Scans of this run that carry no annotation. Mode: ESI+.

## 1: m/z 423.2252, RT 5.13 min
major: 421.2564,421.2216,124.9921,385.6888,345.6879,339.2431,368.1684,407.9340,306.9935,381.0947,249.0373,328.1268,420.2649,279.2201,247.1441,233.1354
moderate: 357.1178,398.1379,421.2892,275.6931,405.1412,245.1053

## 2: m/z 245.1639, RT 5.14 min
major: 229.1840,193.1190,227.0620,140.8719,142.1360,95.0863,155.1450,166.0559,243.1093
moderate: 188.0229,228.1819,111.9381,183.9682,176.2211,156.1430,151.8828,171.0812

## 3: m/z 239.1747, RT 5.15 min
major: 158.9681,131.0031,205.1938,200.1116,209.1208,110.1055,173.0966,122.0175,154.1105,165.0934,237.1484
moderate: 111.0094,233.1234,237.1208
minor: 127.1259,180.7862

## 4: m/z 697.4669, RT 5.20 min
major: 695.0872,400.2493,496.3180,505.7436,311.9754,165.0163,539.2606,655.6209,600.3431,315.1399,441.2580,695.3542,167.0884,205.1393,286.2841,377.2004,374.2418,107.0819,223.1060,442.8182,513.2407,635.2766

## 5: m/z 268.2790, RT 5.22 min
major: 161.1055,140.0653,236.2483,255.9277,101.9895,209.0431,229.0726,181.0486,223.1150,127.0474,221.0420,177.0013,258.1259,261.1015
moderate: 238.2561,207.1255,255.2245

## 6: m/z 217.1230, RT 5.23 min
major: 161.0980,158.0812,127.1125,176.0838,189.1216,82.0218,201.1010,130.0755
moderate: 151.1137

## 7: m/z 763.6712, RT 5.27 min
major: 290.2376,453.1571,761.4722,179.1019,235.7990,343.1535,197.1165,501.1985,647.7169,614.2469,357.3741,439.2000,335.3077,369.8815,725.3643,235.1089,351.2980,706.4248,396.3258,554.7882,268.2525,438.1996

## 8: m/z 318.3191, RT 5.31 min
major: 300.2926
moderate: 282.2783,301.2905,316.3261,242.7622,293.7266,227.0592,139.0827,230.9834,245.0777
minor: 240.9115,300.2323,252.2608,109.1056,259.0894,137.8696,191.1909,202.1212,265.2485,299.2331,266.2365,302.2875

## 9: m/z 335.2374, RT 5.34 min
major: 289.1570,278.2169,263.1314,245.1897,277.2585,203.0955,310.2171,120.0428,333.1170,293.9550,295.1538,294.2143
moderate: 202.0362,333.2496,152.0644,224.0821,177.0755,219.1496
minor: 213.8031

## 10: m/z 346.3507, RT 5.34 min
major: 285.1832,248.0869,183.1082,287.1672,343.9107,307.0844,266.1908,108.1059,225.1051,299.1710,229.1208,267.1723,267.2536
moderate: 299.2260,285.2095,311.9053,328.3218,249.9711,213.1256,249.1506,243.1994,282.8835

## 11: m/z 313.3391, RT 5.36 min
major: 268.2642
moderate: 269.2695,91.0586,105.0753,109.1054,160.9514,209.1207,102.8716,139.1130,311.2833,146.0705
minor: 127.1483,231.9065,269.3004,116.0772,237.8046,243.9913,203.1067,255.0941,311.2517,311.1783,243.2086

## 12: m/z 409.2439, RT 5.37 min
major: 407.2428,169.9689,110.0741,216.1167,309.1277,347.6666,159.9003,336.1602,365.0629,205.1339
moderate: 319.2015,398.7259,143.0533,389.2222,129.0516,357.1819,227.1369,391.2744,106.8781,236.0525,335.1321,344.7340

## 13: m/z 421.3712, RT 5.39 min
major: 227.1998,419.2433,403.2029,318.2790,199.1667,419.2747,277.1854,138.1312,184.0734,265.9764,319.2840,355.2193,418.3171,284.1365,343.1396,405.2735,259.1211,365.1656,406.3238,139.0731,353.3708,369.1963

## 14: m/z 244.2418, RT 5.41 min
major: 227.1979,226.2167,181.0913,163.0792,189.1352,228.2053,242.3037,123.1147,200.0721,132.1582,226.2380
moderate: 95.0979,119.0484,242.2914,110.1201,149.0123,183.1763,184.1761,224.7886,225.8281,227.1489,197.1861

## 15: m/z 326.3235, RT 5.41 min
major: 268.2677,266.2133,281.1355,196.1479,286.2875,285.2842,161.1358,220.2172,267.2343
moderate: 309.2922,311.2342,169.0880,235.1941,145.0549,311.2588,166.1303,324.1198,308.3016,279.2434,307.1889,167.1090,239.1353

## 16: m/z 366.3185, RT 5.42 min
major: 348.2569,111.1185,123.1191,173.1542,183.1081,199.1583,349.2396,364.1813,309.2852,325.1381,278.2168,273.0823,229.1930,364.1396,251.1491,305.0336,184.0681,299.1398,276.2063,175.1132,363.0088,364.2231

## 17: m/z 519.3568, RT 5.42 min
major: 147.0848,347.2400,133.0910,277.1788,266.2037,517.3132,345.1590,247.1785,401.2453,174.0299,409.3058,439.8795,235.0980,516.2612,163.0258,290.1356,312.0598,420.3425,298.2112,320.1729,261.1207,437.2618

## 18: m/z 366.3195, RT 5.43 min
major: 334.0656,231.1404,243.1000,177.0278,364.2460,347.2364,163.1072,307.0495,324.1306,349.2083,94.0915,221.1011,277.2054,307.1367,182.1024,337.2010,253.1907,306.1678,320.3510,349.2344,276.0965,309.0789

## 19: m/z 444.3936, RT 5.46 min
major: 423.6951,409.2497,390.1339,363.6842,441.1705,413.6700,345.1593,128.0881,133.0359,309.2854,397.1660,442.3448,258.0492,285.0499,331.0825,355.2365,407.3061,149.1314,385.1852,428.2790,135.0034,255.2723

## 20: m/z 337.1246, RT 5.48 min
major: 335.2173
moderate: 271.2078,243.8080,207.0968,167.9332,195.1014,209.1582,193.0305,267.0161,259.9419,205.1254,207.1369,280.2654,163.1097,274.0897,295.0648,169.9794,171.0864,246.0130,276.0833,317.1923,282.2779

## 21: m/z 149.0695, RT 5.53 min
major: 105.0348
moderate: 147.0897,146.0898,133.9603,119.0158,140.0582,83.1068,100.9931,106.0363,133.0664,135.0978

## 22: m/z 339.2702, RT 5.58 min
major: 337.1025
moderate: 299.1687,337.2324,337.3144,157.0096,317.1806
minor: 135.0080,281.2057,298.3591,323.1569,224.1268,324.2955,279.1837,303.2291,227.1250,191.0037,281.1724,300.1691,299.8494,320.3974,265.2274,320.2799

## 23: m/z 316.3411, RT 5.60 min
major: 314.3247,297.3015,255.2311,281.1292,149.0577,253.2542,290.0004,171.8032,163.0311,313.0312,105.0326,311.3399,150.0686,209.0548,269.1375,299.1750,157.0122,283.0611,314.2929
moderate: 263.2381,182.0569,107.0388

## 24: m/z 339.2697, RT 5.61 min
major: 299.1661,337.1055
moderate: 337.2291,248.1622,155.1054,316.1550,163.1073,337.1934,305.2495,131.0124,317.1817,229.2716,249.2261,322.2812,94.9816,300.1782,121.0677,281.1592,301.1674
minor: 306.0393,317.9338,121.1137

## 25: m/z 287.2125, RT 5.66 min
major: 145.1292,271.2210,131.0032,229.7478,173.0783,219.0405,111.9171,155.1425,285.2802,174.9975,158.1112,183.1163,197.1331,153.0919,271.1489,241.0967,285.1943,269.2059,270.1471,250.0749
moderate: 149.0606,254.1670

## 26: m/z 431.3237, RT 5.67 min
major: 355.2176,298.2743,110.9759,202.8800,205.0143,228.1308,428.3447,102.0960,409.6966,339.1443,194.1048,185.1984,149.1387,241.1553,259.1628,326.3018,342.2003,344.1320,405.2857,109.0992,331.1946,359.8875

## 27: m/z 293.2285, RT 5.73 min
major: 160.1331,223.1339,151.1143
moderate: 127.0024,235.0475,99.0483,239.1567,163.1147,183.0973,200.1086,273.2169,231.0737,163.1478,213.1661,283.0908,276.2088,229.1866,291.1941,275.1844,179.1123,143.0842,161.1408

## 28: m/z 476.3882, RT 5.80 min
major: 334.2202,301.1773,474.8269,130.0890,377.7686,123.1235,241.0262,346.2690,430.3552,205.1304,303.2406,333.1675,186.7941,227.1731,459.1520,128.0655,398.3006,334.2509,473.2800,244.1684,459.2663,139.0144

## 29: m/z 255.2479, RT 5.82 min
major: 128.0633,91.0605,220.2173,198.1402,219.2143,237.2280,193.1964,235.2128,239.1416,111.1185,157.1243
moderate: 215.1495,237.1883
minor: 128.1602

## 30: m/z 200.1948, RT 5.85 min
major: 142.1241,179.9496,128.1083,115.9657,138.9557,198.0841,158.9680,168.1369
moderate: 109.0638,176.0150,129.0628

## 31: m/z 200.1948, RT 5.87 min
major: 158.9596,184.1031,154.1153,176.9667,126.9307,161.9831,182.9572
moderate: 128.9453

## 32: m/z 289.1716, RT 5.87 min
major: 161.0539,144.1096,233.0920,97.1288,240.0531,287.1971,133.0886
moderate: 145.1051,102.0497,230.1882,181.0827,273.7963
minor: 259.0953,134.8981

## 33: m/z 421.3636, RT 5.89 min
major: 213.1138,109.1012,121.0653,239.1382,118.8551,183.0189,99.0406,339.2441,366.2767,231.9063,333.1820,361.2453,363.3385,419.3183,245.0679,296.2965,339.2796,419.2821,286.1358,149.0219,123.1146,128.9633

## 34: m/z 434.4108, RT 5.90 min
major: 432.2744,369.1349,141.0703,417.2878
moderate: 135.0548,355.2961,231.1009,325.1523,222.1111,271.1748,373.2374,387.1361,212.0431,305.1516,299.2945,343.3533,372.2001,432.2412,132.1032,317.1637,215.0588,255.9720

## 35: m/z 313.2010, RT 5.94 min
major: 228.1097,190.1135,225.2693,105.0325,79.9427,179.1470,161.0878,265.2111,311.3045,245.1429,227.9324,296.2899,135.0404,146.0922,179.1097,253.2572,185.0305
moderate: 255.1578,255.2372,250.2228,298.3095,161.1333

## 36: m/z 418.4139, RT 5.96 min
major: 132.1006,312.3269,357.1518,375.2434,146.1186,145.1580,209.1265,338.3421,403.6766,416.3008,177.0833,413.6859,357.3587,147.1210,194.1297,197.1526,388.1943,267.1396,269.3070
moderate: 211.0707,227.1219,313.3305

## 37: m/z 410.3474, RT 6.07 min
major: 371.1743,262.9765,309.3065,380.2098,296.3106,197.1108,393.3244,365.2191,389.1558,407.3518,153.0944,303.1634,310.3012,165.0676,371.1488,331.2854,195.7664,308.2888,333.3169
moderate: 281.2492,363.3049,143.0605

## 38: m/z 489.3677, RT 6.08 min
major: 365.1431,472.3157,487.3452,273.0891,185.0712,325.9067,328.8629,424.1963,486.3931,288.0008,366.1591,207.1055,324.2669,427.7479,438.6912,442.2036,471.4251,99.0467,177.0014,233.0719,429.2474,167.1734

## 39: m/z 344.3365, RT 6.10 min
major: 106.0834,156.0857,163.0769,105.0357,318.9490,226.2260,164.0845,217.1917,254.2049,286.9781,284.2703
moderate: 114.0514,342.3639,248.1118,275.0756,142.1716,167.1810,283.2611,321.1707,141.0963,329.1947,297.2908

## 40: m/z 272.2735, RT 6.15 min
major: 255.2300,225.2246,109.1052,140.1549,251.1399,256.2335,121.1049
moderate: 247.1537,189.0204,166.0817,217.1010,139.1131,219.2144,169.1166,237.2313,206.0301,211.1923,253.2193,258.2380,240.1491,184.0736,252.1438

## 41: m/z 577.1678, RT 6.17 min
major: 149.0228,193.0515
moderate: 341.0626,177.1092,385.0927,575.3177,554.6004,343.2098,428.7197,288.1967,333.1497,287.1672,558.3654,96.9702,204.7751,381.2660,575.3511,511.2681,565.4651,115.0739,359.0681,166.0867

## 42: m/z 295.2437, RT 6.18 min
major: 160.1345,179.1426
moderate: 129.0765,220.7699,293.2389,277.2235,121.0917,235.1729,148.0761,183.1028,165.0906,180.1446,293.1298,161.1333,149.0220,171.1177,178.1310,146.8629,252.1942,277.1789,293.2076,279.2137

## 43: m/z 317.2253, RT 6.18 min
major: 315.2163,271.1971,127.1506,115.0397,277.1789
moderate: 273.1976,253.2129,245.1273,288.1933,311.0623,315.3733,118.0431,255.1324,303.0767,315.1400,218.1902,277.2187,265.2533,269.2549,276.0139,315.3379

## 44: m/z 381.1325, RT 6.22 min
major: 341.2122,324.8263,309.0266,161.1006,214.1671,379.2327,326.2302,343.2174
moderate: 299.2433,336.1569,364.2387,298.2493,379.2726,280.0790,359.2198,209.1295,232.0704,379.3179,323.2071,297.2363,339.1885,319.2196

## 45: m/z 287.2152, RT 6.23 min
major: 135.0405,146.1211,178.0567,285.2483,265.2104,285.1737,217.2037,247.0067,268.3088,226.2203,227.1941,266.2202,240.7416

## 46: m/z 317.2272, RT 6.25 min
major: 315.2242,151.0978,111.1165
moderate: 131.0010,149.0586,268.2469,215.0271,281.1725,217.1509,315.1508,315.1790,169.1916,315.3451,312.6791,248.9026
minor: 145.0742,249.9083,187.9821,161.8871

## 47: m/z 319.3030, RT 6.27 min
major: 229.1179,279.1905,297.6996,151.0916,317.2080,110.0889,165.1290,220.1908,225.1947,303.2327,317.1783,257.2475,108.9935
moderate: 175.1002,175.2266,152.8606

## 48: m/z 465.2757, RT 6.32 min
major: 385.2942
moderate: 386.2981
minor: 387.3008,383.1522,365.1431,419.1742,440.1557,432.6932,357.9425,443.2004,243.8675,424.1625,166.0997,462.3023,271.2049,285.2349,374.6852,243.1282,463.3756,125.0568,199.1221,367.1577

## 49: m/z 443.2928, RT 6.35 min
major: 363.3096
moderate: 364.3148,133.0851,365.3115,195.1250
minor: 224.2728,419.1644,381.1633,363.1574,342.6939,197.1331,257.2538,411.2813,188.1127,249.1569,241.1183,425.3639,427.1595,196.1326,358.1870,441.2708,178.1124

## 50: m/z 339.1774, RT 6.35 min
major: 324.3361,293.2014,188.1103,202.0871,242.1454,295.1948
moderate: 142.9391,141.1272,337.2048,305.2424,127.1102,169.1191,335.3873,337.2450

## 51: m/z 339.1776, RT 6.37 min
major: 245.2548,179.1871,142.9385,319.2333,337.1909,197.0910,239.1044,296.1732,144.9350,257.2503,244.1622,284.2639,301.1360,277.0925,325.2384,337.2300,253.1366,287.2073
moderate: 192.1769,125.1367,221.1601,324.3167

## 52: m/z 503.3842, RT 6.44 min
major: 311.2937
moderate: 166.0891,501.2987,385.0831,159.1211,423.0558,442.1845,499.9464,326.3375,181.0832,312.3028,322.9741,374.7691,215.0880,499.2480,219.1463,314.1724,362.7659,125.0966,191.2235,209.0774,370.3671

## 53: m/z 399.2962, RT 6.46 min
major: 310.2997,309.2754
moderate: 397.2797,384.3838,99.0427,242.1762,397.7303,383.2859,397.2282,247.0191,147.0559,340.2410,347.6852,294.1562,324.3241,325.2997,365.3407,380.6716,344.7082,164.9729,199.0685,335.6971

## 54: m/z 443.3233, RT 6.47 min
major: 441.2603
moderate: 441.7654,311.1921,440.8151,181.0860,169.1268,138.0939,221.1425,303.1320,185.0874,333.1242,220.9680,327.6873,133.0841,139.0802,119.0853,424.3137,115.0333,173.0940,243.1186,375.2011,441.3070

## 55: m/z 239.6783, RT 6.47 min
major: 186.1149,204.1188,218.1284,208.0516,111.1206,189.0942,201.1828,238.1669,161.0979
moderate: 217.0334,225.1528,238.0533,218.7784,228.2089

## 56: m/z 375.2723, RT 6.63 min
major: 373.3499,312.2985,372.3441,233.0719
moderate: 337.1915,302.8343,264.2625,355.2591,316.7142,349.8373,175.0950,372.7191,360.4089,299.9188,299.2502,330.9558,332.2278,147.1187,169.1916,171.0761,269.3235,178.8702

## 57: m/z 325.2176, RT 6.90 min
major: 323.2863,233.1902,199.9623,281.1889,297.2634,184.8627,257.1451,98.9812
moderate: 319.1090,269.1351,285.2917,285.7523,209.1955,212.1997,263.3023

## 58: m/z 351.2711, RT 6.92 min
major: 349.2028,331.3096,349.2780,230.1311,233.1417,151.0991,196.9990,331.2636,349.2291,308.9180,218.1696,267.0487,135.9090,143.0891,143.1629,187.9521,253.0135,302.1627
moderate: 150.1246,179.1737,281.8535,335.2890

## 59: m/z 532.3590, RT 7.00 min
major: 311.2938
moderate: 529.3267,283.2631,530.3442,144.0786,243.0686,210.1145,371.1410,351.2450,403.2125,396.1427,166.0865,146.0957,333.1455,452.4346,512.4019,103.0876,279.1467,289.1497,486.0498,237.8013,251.3065

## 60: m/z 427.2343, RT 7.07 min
major: 311.3057,311.3005,324.3320,410.3299,128.1176,425.2860,397.7100,411.2617,309.2753
moderate: 294.3001,113.0740,144.9281,297.3155,111.1166,309.8811,142.9425,385.1818,252.2231,367.2686,119.0834,151.0993,189.1383

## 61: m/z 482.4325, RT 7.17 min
major: 465.3755,421.3579
moderate: 283.1788,466.3783,423.3753,477.0064,422.3424,173.1070,379.9108,227.2419,358.2809,479.9492,425.2241,221.1398,403.9165,177.1134,211.1516,226.1841,279.0672,273.1876,371.2640,392.2079

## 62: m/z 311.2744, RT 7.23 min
major: 286.8798,250.7828,105.0363,260.0568,146.0726,255.1094,177.1650,226.9984,261.0783,135.0470,161.0908,177.0432,293.2823,228.0490,275.1971,160.1291,168.1547,255.2207
moderate: 200.1082,257.9845,95.0667,229.1593

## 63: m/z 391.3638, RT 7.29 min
major: 231.1551,249.1218,195.1220,155.0133,149.0217,350.1902,157.0292,97.0640,133.0885,257.2405,333.1744,389.1785,261.1107,377.3235,171.0965,299.1910,367.1147,140.0556,199.2030,353.2842,389.2531
moderate: 389.3826

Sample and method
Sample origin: Homo sapiens
MS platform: maXis
Preparation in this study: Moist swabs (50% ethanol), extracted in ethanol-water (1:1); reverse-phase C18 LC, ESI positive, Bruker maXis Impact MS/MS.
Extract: ethanol-water (1:1)
Method: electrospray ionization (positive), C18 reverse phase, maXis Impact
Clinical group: healthy
Material: skin swab
Title: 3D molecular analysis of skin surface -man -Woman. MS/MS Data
